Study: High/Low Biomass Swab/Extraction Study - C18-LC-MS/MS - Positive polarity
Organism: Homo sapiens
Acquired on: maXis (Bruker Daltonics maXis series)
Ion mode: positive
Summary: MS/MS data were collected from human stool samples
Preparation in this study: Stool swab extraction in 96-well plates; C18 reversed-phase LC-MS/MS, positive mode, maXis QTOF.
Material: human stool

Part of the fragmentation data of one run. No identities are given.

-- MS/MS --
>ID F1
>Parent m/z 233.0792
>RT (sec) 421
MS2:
> m=233.0761 i=100
> m=190.1065 i=31
> m=175.0231 i=25
> m=173.9307 i=13
> m=173.1057 i=19
> m=172.0980 i=87
> m=171.0635 i=30
> m=160.9992 i=16
> m=133.9660 i=30
> m=131.0867 i=23
> m=99.9864 i=7
> m=87.0464 i=32
> m=82.0258 i=44

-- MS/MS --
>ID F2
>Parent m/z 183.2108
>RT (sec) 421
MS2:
> m=162.0048 i=53
> m=161.9644 i=27
> m=160.9715 i=44
> m=159.9641 i=56
> m=159.0175 i=45
> m=143.9598 i=60
> m=142.0607 i=68
> m=141.1096 i=54
> m=140.9491 i=67
> m=126.0909 i=61
> m=124.0741 i=49
> m=124.0364 i=59
> m=105.0335 i=100
> m=104.0487 i=45
> m=84.9624 i=67

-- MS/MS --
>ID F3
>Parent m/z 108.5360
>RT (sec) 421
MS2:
> m=98.5108 i=100
> m=89.5051 i=56

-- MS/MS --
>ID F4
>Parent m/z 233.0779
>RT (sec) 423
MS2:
> m=233.0779 i=78
> m=225.2299 i=35
> m=205.7819 i=7
> m=205.0410 i=23
> m=196.1128 i=22
> m=192.0992 i=23
> m=189.1128 i=19
> m=173.1004 i=26
> m=172.8102 i=6
> m=172.1209 i=25
> m=172.0955 i=100
> m=161.0598 i=22
> m=130.0938 i=34
> m=117.9398 i=3
> m=111.0457 i=23
> m=98.9770 i=27
> m=87.0464 i=64

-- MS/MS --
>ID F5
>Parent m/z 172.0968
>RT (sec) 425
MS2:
> m=172.0940 i=100
> m=155.1058 i=40
> m=153.0943 i=44
> m=140.8218 i=11
> m=129.9738 i=51
> m=113.0726 i=68
> m=102.0608 i=29
> m=87.0451 i=50

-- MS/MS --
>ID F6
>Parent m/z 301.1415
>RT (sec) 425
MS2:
> m=301.1416 i=100
> m=299.1573 i=22
> m=285.1740 i=21
> m=283.1788 i=27
> m=279.9238 i=23
> m=267.1596 i=21
> m=259.1196 i=21
> m=257.2298 i=25
> m=233.0852 i=21
> m=221.1521 i=20
> m=216.9647 i=39
> m=207.1248 i=22
> m=189.1021 i=21
> m=183.1431 i=22
> m=147.1170 i=36
> m=131.0846 i=21
> m=124.0299 i=34
> m=97.0658 i=29

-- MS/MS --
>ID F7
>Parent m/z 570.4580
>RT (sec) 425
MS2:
> m=570.4503 i=100
> m=568.4664 i=34
> m=553.4238 i=39
> m=533.0750 i=42
> m=458.2306 i=64
> m=430.8358 i=35
> m=399.0694 i=39
> m=359.9820 i=54
> m=352.8206 i=58
> m=337.1091 i=38
> m=331.2939 i=39
> m=326.1572 i=33
> m=283.1698 i=35
> m=253.1030 i=39
> m=239.1032 i=33
> m=224.0769 i=41
> m=172.1003 i=37
> m=131.0755 i=36

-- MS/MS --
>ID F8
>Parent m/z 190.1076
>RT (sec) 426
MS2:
> m=190.1049 i=100
> m=164.1096 i=23
> m=146.0622 i=21
> m=130.1212 i=7
> m=130.0868 i=58
> m=130.0509 i=31
> m=116.1160 i=22
> m=102.9666 i=24
> m=87.0425 i=53

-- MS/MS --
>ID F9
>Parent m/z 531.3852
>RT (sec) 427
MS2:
> m=531.3876 i=100
> m=529.3320 i=14
> m=520.7528 i=15
> m=511.3855 i=12
> m=445.9922 i=17
> m=389.2566 i=14
> m=359.2089 i=15
> m=297.2037 i=13
> m=273.1757 i=17
> m=272.2761 i=16
> m=266.8931 i=14
> m=257.1614 i=12
> m=247.0850 i=17
> m=234.1426 i=17
> m=175.1443 i=12
> m=172.0924 i=18
> m=153.9762 i=20
> m=135.0152 i=20

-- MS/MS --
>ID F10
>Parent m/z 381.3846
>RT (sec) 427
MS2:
> m=381.3877 i=100
> m=379.3183 i=34
> m=379.2757 i=47
> m=359.0770 i=27
> m=350.2680 i=32
> m=338.3445 i=30
> m=321.2493 i=39
> m=280.8925 i=31
> m=269.0836 i=47
> m=260.8988 i=32
> m=241.0871 i=46
> m=228.0766 i=38
> m=211.2685 i=52
> m=186.1174 i=35
> m=183.9646 i=42
> m=141.0295 i=28
> m=114.0918 i=27
> m=109.1059 i=44

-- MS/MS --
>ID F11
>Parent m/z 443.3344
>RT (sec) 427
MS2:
> m=443.3362 i=100
> m=441.2811 i=7
> m=417.2274 i=9
> m=384.2636 i=8
> m=383.3094 i=8
> m=380.3839 i=8
> m=341.2356 i=8
> m=330.9428 i=8
> m=315.1070 i=7
> m=273.1790 i=7
> m=226.1082 i=7
> m=221.1520 i=8
> m=213.1481 i=8
> m=208.1131 i=9
> m=153.0894 i=9
> m=135.0036 i=11
> m=133.0862 i=8
> m=118.0630 i=8

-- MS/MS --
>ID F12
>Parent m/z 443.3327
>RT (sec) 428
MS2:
> m=443.3321 i=100
> m=441.3530 i=9
> m=441.1949 i=11
> m=436.7983 i=7
> m=431.6982 i=8
> m=424.2987 i=8
> m=409.0319 i=10
> m=402.3284 i=7
> m=397.2480 i=8
> m=322.2084 i=9
> m=285.1750 i=9
> m=273.1886 i=8
> m=240.9727 i=11
> m=203.1749 i=8
> m=187.8654 i=7
> m=171.1156 i=7
> m=165.0149 i=9
> m=135.0012 i=7

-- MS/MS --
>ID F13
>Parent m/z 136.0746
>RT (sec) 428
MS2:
> m=136.0753 i=100
> m=114.9662 i=22

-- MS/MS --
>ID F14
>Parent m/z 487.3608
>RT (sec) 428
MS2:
> m=487.3636 i=100
> m=485.3559 i=13
> m=452.9509 i=19
> m=435.1212 i=14
> m=428.2887 i=14
> m=427.8815 i=13
> m=316.1700 i=13
> m=288.2203 i=16
> m=271.9446 i=16
> m=268.1075 i=15
> m=262.0013 i=17
> m=259.1001 i=19
> m=255.1025 i=15
> m=254.0962 i=15
> m=211.9624 i=15
> m=195.1145 i=14
> m=195.0784 i=12
> m=172.1012 i=16

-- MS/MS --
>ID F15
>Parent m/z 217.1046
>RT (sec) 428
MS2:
> m=217.1043 i=100
> m=172.2148 i=5
> m=172.0985 i=15
> m=158.0802 i=9
> m=151.9769 i=17
> m=133.9706 i=8
> m=127.0818 i=20
> m=123.1192 i=15
> m=100.0361 i=6

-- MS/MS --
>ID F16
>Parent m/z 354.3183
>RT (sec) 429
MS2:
> m=354.3188 i=68
> m=333.3014 i=30
> m=332.3050 i=57
> m=331.3013 i=100
> m=313.2929 i=53
> m=294.2734 i=38
> m=285.1737 i=34
> m=245.2382 i=31
> m=231.1283 i=39
> m=228.0615 i=30
> m=193.1312 i=37
> m=172.2227 i=40
> m=161.0220 i=31
> m=145.1005 i=31
> m=126.1400 i=37
> m=113.0746 i=39
> m=101.0397 i=32
> m=85.0441 i=30

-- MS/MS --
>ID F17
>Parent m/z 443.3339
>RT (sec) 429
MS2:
> m=443.3333 i=100
> m=441.3561 i=13
> m=441.1998 i=24
> m=423.3942 i=21
> m=403.0906 i=13
> m=385.1681 i=15
> m=384.0685 i=18
> m=372.2382 i=14
> m=330.2594 i=15
> m=315.1104 i=23
> m=311.2962 i=16
> m=281.1857 i=15
> m=258.9594 i=22
> m=226.1051 i=20
> m=215.1002 i=24
> m=212.1072 i=20
> m=210.1227 i=22
> m=126.0909 i=18

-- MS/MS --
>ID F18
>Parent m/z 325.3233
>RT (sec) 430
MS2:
> m=325.3229 i=100
> m=323.1799 i=44
> m=306.2480 i=45
> m=303.1800 i=27
> m=287.0469 i=32
> m=285.8557 i=31
> m=285.2678 i=38
> m=280.3062 i=35
> m=268.0278 i=28
> m=263.1934 i=30
> m=233.1002 i=38
> m=214.0983 i=44
> m=191.1277 i=34
> m=180.1712 i=37
> m=139.1562 i=62
> m=125.9882 i=42
> m=121.0674 i=32
> m=114.0896 i=46

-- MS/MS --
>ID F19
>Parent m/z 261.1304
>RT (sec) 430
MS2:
> m=261.1312 i=100
> m=245.1106 i=13
> m=220.9568 i=11
> m=218.0847 i=16
> m=203.1126 i=3
> m=202.0967 i=7
> m=201.1002 i=10
> m=200.2271 i=4
> m=196.7901 i=8
> m=187.1603 i=11
> m=163.1254 i=14
> m=148.0347 i=14
> m=129.8310 i=9
> m=126.9810 i=11
> m=83.0229 i=14

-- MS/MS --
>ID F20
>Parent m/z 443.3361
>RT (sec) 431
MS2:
> m=443.3375 i=100
> m=441.3561 i=24
> m=389.7862 i=28
> m=389.1702 i=26
> m=356.1518 i=27
> m=280.2697 i=31
> m=271.0962 i=23
> m=270.2882 i=28
> m=265.1614 i=37
> m=228.0675 i=32
> m=211.1095 i=23
> m=197.0049 i=28
> m=187.1032 i=44
> m=185.1151 i=29
> m=179.0654 i=23
> m=156.0182 i=26
> m=133.0838 i=27
> m=76.0802 i=35

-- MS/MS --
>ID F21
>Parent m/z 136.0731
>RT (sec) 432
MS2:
> m=115.0450 i=100
> m=96.0439 i=78
> m=95.0256 i=76

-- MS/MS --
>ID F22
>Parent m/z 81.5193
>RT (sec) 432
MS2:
> m=79.0162 i=100

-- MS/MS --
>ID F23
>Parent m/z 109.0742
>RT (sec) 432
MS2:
> m=99.5336 i=100
> m=98.5088 i=48
> m=80.6041 i=97

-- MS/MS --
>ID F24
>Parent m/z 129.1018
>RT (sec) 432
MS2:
> m=129.1047 i=100
> m=119.9716 i=75
> m=111.9715 i=78
> m=105.0713 i=54

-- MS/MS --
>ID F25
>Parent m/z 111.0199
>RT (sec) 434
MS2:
> m=100.0202 i=88
> m=99.0106 i=100
> m=98.1086 i=21
> m=97.9924 i=82
> m=97.0441 i=60
> m=96.0088 i=77
> m=92.8597 i=49

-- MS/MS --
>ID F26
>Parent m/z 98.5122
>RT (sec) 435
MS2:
> m=88.0217 i=100

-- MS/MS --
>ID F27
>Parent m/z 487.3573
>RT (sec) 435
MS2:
> m=487.3566 i=100
> m=485.3404 i=24
> m=425.1799 i=22
> m=423.5048 i=18
> m=395.7320 i=31
> m=378.3430 i=18
> m=372.1271 i=19
> m=345.2357 i=42
> m=338.4010 i=23
> m=331.2285 i=18
> m=320.0708 i=22
> m=255.1026 i=24
> m=254.1287 i=22
> m=226.1679 i=30
> m=175.1075 i=25
> m=133.0839 i=20
> m=130.0984 i=26
> m=129.0822 i=26

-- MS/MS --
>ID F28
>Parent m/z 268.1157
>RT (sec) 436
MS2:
> m=268.1164 i=57
> m=253.1756 i=18
> m=253.1281 i=19
> m=229.2173 i=28
> m=214.1419 i=21
> m=211.2106 i=21
> m=204.1425 i=23
> m=203.1392 i=23
> m=201.1199 i=20
> m=186.1116 i=100
> m=172.0951 i=40
> m=170.8479 i=22
> m=164.9537 i=22
> m=111.1128 i=17
> m=110.0716 i=23
> m=101.0564 i=21
> m=97.0638 i=21
> m=89.0618 i=20

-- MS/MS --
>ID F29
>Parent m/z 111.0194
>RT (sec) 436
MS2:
> m=97.0266 i=100
> m=92.8962 i=91

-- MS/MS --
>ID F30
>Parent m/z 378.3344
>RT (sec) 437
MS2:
> m=378.3305 i=100
> m=374.3049 i=23
> m=363.3013 i=18
> m=348.7503 i=14
> m=338.2123 i=13
> m=313.2181 i=14
> m=313.0738 i=14
> m=303.0382 i=12
> m=277.2821 i=14
> m=265.0320 i=11
> m=235.1110 i=11
> m=198.1843 i=23
> m=195.1202 i=15
> m=186.1065 i=22
> m=167.0440 i=13
> m=135.0036 i=18
> m=121.1002 i=16
> m=117.0692 i=14
